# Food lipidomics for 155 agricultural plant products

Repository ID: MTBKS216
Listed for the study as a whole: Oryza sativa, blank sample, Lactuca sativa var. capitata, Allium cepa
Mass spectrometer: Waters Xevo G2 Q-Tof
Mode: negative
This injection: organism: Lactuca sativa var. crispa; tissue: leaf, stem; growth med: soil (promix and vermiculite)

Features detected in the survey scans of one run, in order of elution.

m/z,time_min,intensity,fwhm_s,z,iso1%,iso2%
756.456,8.28,2.5e2,2,-,-,-
1108.883,8.28,1.8e2,2,-,-,-
692.433,8.29,2.4e2,5,-,-,-
106.042,8.29,1.7e2,5,-,-,-
245.949,8.30,3.3e2,2,-,-,-
159.976,8.30,1.6e2,1,-,-,-
669.457,8.31,6.7e2,7,-,-,-
937.530,8.31,3.5e2,2,-,-,-
195.811,8.31,3.4e2,2,-,-,-
673.478,8.31,4.0e2,2,-,-,-
692.443,8.31,2.5e2,1,-,-,-
197.809,8.31,2.5e2,1,-,-,-
758.450,8.31,2.4e2,1,-,-,-
320.707,8.32,4.9e2,2,-,-,-
111.019,8.32,2.4e2,2,-,-,-
698.480,8.32,2.1e2,3,-,-,-
731.421,8.32,2.0e2,1,-,-,-
224.905,8.32,1.7e2,1,-,-,-
134.034,8.32,1.6e2,2,-,-,-
694.455,8.32,4.2e2,2,-,-,-
669.443,8.32,3.8e2,2,-,-,-
101.935,8.33,1.8e2,2,-,-,-
136.054,8.33,1.6e2,1,-,-,-
670.464,8.33,2.5e2,2,-,-,-
755.422,8.33,2.0e2,2,-,-,-
684.631,8.34,2.4e2,2,-,-,-
221.846,8.34,1.7e2,5,-,-,-
691.441,8.34,3.5e2,2,-,-,-
683.631,8.34,3.2e2,1,-,-,-
199.803,8.34,2.6e2,1,-,-,-
142.883,8.34,2.6e2,7,-,-,-
951.530,8.34,1.7e2,2,-,-,-
589.601,8.35,3.9e2,1,-,-,-
937.544,8.35,2.8e2,1,-,-,-
734.485,8.35,2.4e2,2,-,-,-
670.447,8.35,2.4e2,3,-,-,-
187.943,8.35,2.3e2,5,-,-,-
1108.890,8.35,2.5e2,2,1,98,-
673.478,8.36,4.8e2,1,-,-,-
123.057,8.36,2.1e2,2,-,-,-
692.439,8.36,1.6e2,1,-,-,-
136.048,8.36,2.0e2,1,-,-,-
769.435,8.37,2.3e2,2,-,-,-
1021.813,8.37,2.6e2,1,-,-,-
139.010,8.37,2.9e2,2,-,-,-
148.056,8.37,1.7e2,1,-,-,-
672.463,8.38,6.0e2,2,-,-,-
683.632,8.38,2.6e2,2,-,-,-
124.052,8.38,2.4e2,2,-,-,-
691.422,8.39,2.1e2,2,-,-,-
793.441,8.39,2.2e2,2,-,-,-
1013.821,8.39,1.7e2,2,-,-,-
691.456,8.39,5.5e2,2,-,-,-
197.811,8.39,2.6e2,5,-,-,-
320.726,8.39,2.0e2,2,-,-,-
673.473,8.40,3.6e2,1,-,-,-
195.812,8.41,2.6e2,3,-,-,-
769.443,8.41,2.4e2,2,-,-,-
739.453,8.41,2.4e2,5,-,-,-
322.715,8.42,2.6e2,3,-,-,-
734.457,8.42,2.0e2,4,-,-,-
1011.818,8.42,2.0e2,3,-,-,-
144.882,8.42,2.9e2,3,-,-,-
101.936,8.42,2.0e2,4,-,-,-
137.009,8.42,2.1e2,2,-,-,-
136.052,8.42,2.1e2,3,-,-,-
729.410,8.42,2.0e2,2,-,-,-
670.449,8.43,2.9e2,5,-,-,-
999.796,8.43,1.9e2,1,-,-,-
951.514,8.43,1.8e2,3,-,-,-
148.046,8.43,1.6e2,2,-,-,-
673.486,8.44,3.4e2,3,-,-,-
134.033,8.44,2.0e2,2,-,-,-
691.436,8.45,3.3e2,2,-,-,-
755.437,8.45,1.7e2,3,-,-,-
138.013,8.45,1.7e2,1,-,-,-
694.453,8.46,5.7e2,1,-,-,-
756.441,8.46,3.3e2,5,-,-,-
158.975,8.46,7.3e2,3,-,-,-
187.943,8.46,2.4e2,2,-,-,-
793.422,8.47,2.2e2,1,-,-,-
698.477,8.47,1.9e2,4,-,-,-
938.547,8.47,1.8e2,4,-,-,-
320.715,8.48,4.4e2,1,-,-,-
758.465,8.48,3.5e2,1,-,-,-
791.421,8.48,3.4e2,5,-,-,-
1011.813,8.48,2.3e2,2,-,-,-
669.447,8.49,6.0e2,6,-,-,-
219.849,8.49,1.7e2,1,-,-,-
144.885,8.50,3.1e2,3,-,-,-
127.051,8.50,3.4e2,1,-,-,-
938.538,8.50,3.3e2,3,-,-,-
322.717,8.51,2.8e2,1,-,-,-
669.452,8.51,6.6e2,6,-,-,-
180.842,8.52,6.3e2,4,-,-,-
694.461,8.52,4.6e2,3,-,-,-
691.430,8.52,4.1e2,3,-,-,-
698.494,8.53,2.2e2,2,-,-,-
125.038,8.53,2.5e2,2,-,-,-
187.938,8.53,1.8e2,2,-,-,-
195.812,8.53,2.5e2,1,-,-,-
732.441,8.53,1.6e2,4,-,-,-
146.968,8.54,1.7e2,1,-,-,-
197.808,8.54,3.3e2,4,-,-,-
698.473,8.54,2.8e2,2,-,-,-
870.634,8.54,1.9e2,3,-,-,-
320.718,8.55,3.5e2,2,-,-,-
937.531,8.55,2.1e2,2,-,-,-
791.411,8.55,2.3e2,3,-,-,-
951.500,8.56,2.0e2,2,-,-,-
485.282,8.57,1.6e2,3,-,-,-
142.885,8.58,3.6e2,1,-,-,-
829.707,8.58,2.8e2,4,1,84,-
124.051,8.58,2.0e2,1,-,-,-
127.053,8.58,2.0e2,1,-,-,-
938.543,8.58,2.2e2,2,-,-,-
937.545,8.58,2.1e2,2,-,-,-
756.436,8.60,2.1e2,6,-,-,-
757.440,8.60,1.6e2,2,-,-,-
691.441,8.60,3.8e2,2,-,-,-
320.715,8.60,2.2e2,3,-,-,-
144.881,8.61,3.5e2,1,-,-,-
159.975,8.62,1.9e2,5,-,-,-
763.452,8.62,1.7e2,1,-,-,-
842.587,8.63,2.3e2,2,-,-,-
144.876,8.63,1.8e2,1,-,-,-
697.481,8.63,5.8e2,4,-,-,-
219.849,8.63,3.4e2,2,-,-,-
791.422,8.63,2.3e2,2,-,-,-
870.617,8.64,1.7e2,2,-,-,-
144.882,8.64,3.9e2,2,-,-,-
124.050,8.65,2.9e2,2,-,-,-
231.928,8.65,1.7e2,2,-,-,-
157.932,8.67,3.5e2,2,-,-,-
793.414,8.67,2.7e2,4,-,-,-
377.276,8.67,2.0e2,2,-,-,-
142.884,8.68,2.8e2,2,-,-,-
101.935,8.68,2.1e2,2,-,-,-
187.944,8.68,2.5e2,6,-,-,-
201.958,8.68,1.7e2,1,-,-,-
937.518,8.68,1.7e2,3,-,-,-
672.459,8.68,6.8e2,2,-,-,-
756.453,8.69,2.4e2,2,-,-,-
158.976,8.69,7.1e2,10,-,-,-
673.485,8.69,4.0e2,2,-,-,-
793.429,8.70,3.8e2,4,-,-,-
144.881,8.70,4.2e2,1,-,-,-
199.806,8.70,2.7e2,3,-,-,-
952.528,8.70,2.1e2,2,-,-,-
842.576,8.70,2.0e2,1,-,-,-
870.625,8.71,2.2e2,3,-,-,-
739.441,8.71,2.0e2,1,-,-,-
136.054,8.71,2.1e2,1,-,-,-
134.036,8.71,2.0e2,2,-,-,-
694.451,8.72,5.8e2,4,-,-,-
697.473,8.72,5.7e2,4,-,-,-
158.979,8.72,4.8e2,2,1,19,-
162.841,8.72,2.6e2,2,-,-,-
187.939,8.72,2.8e2,2,-,-,-
793.414,8.72,2.6e2,1,-,-,-
123.056,8.72,2.0e2,4,-,-,-
669.455,8.73,6.7e2,4,-,-,-
697.480,8.73,5.4e2,7,-,-,-
618.636,8.73,2.3e2,2,-,-,-
187.946,8.74,2.5e2,1,-,-,-
144.882,8.74,2.3e2,2,-,-,-
696.465,8.75,6.0e2,2,-,-,-
142.882,8.75,2.0e2,2,-,-,-
938.535,8.75,2.0e2,2,-,-,-
694.454,8.75,5.6e2,6,-,-,-
158.974,8.75,5.1e2,6,-,-,-
670.465,8.75,4.2e2,2,-,-,-
842.595,8.76,2.6e2,1,-,-,-
617.621,8.76,5.2e2,5,-,-,-
769.421,8.76,2.2e2,2,-,-,-
158.977,8.77,5.4e2,4,-,-,-
617.633,8.77,5.4e2,3,-,-,-
320.721,8.77,2.7e2,2,-,-,-
793.442,8.77,2.7e2,3,-,-,-
157.930,8.77,2.5e2,2,-,-,-
106.038,8.77,2.0e2,4,-,-,-
219.849,8.79,3.2e2,2,-,-,-
699.501,8.79,2.1e2,3,-,-,-
124.047,8.79,1.7e2,3,-,-,-
146.965,8.79,1.8e2,3,-,-,-
199.810,8.79,3.3e2,1,-,-,-
673.473,8.79,3.2e2,3,-,-,-
698.486,8.79,2.2e2,1,-,-,-
195.807,8.79,2.1e2,3,-,-,-
734.449,8.79,2.0e2,2,-,-,-
791.441,8.79,1.6e2,2,-,-,-
197.808,8.80,3.3e2,4,-,-,-
1137.935,8.81,1.9e2,1,-,-,-
758.462,8.82,2.5e2,3,-,-,-
124.051,8.82,2.0e2,1,-,-,-
692.441,8.83,2.1e2,2,-,-,-
106.041,8.83,1.7e2,5,-,-,-
729.427,8.83,1.6e2,1,-,-,-
100.934,8.84,7.0e2,10,-,-,-
142.880,8.84,4.4e2,2,-,-,-
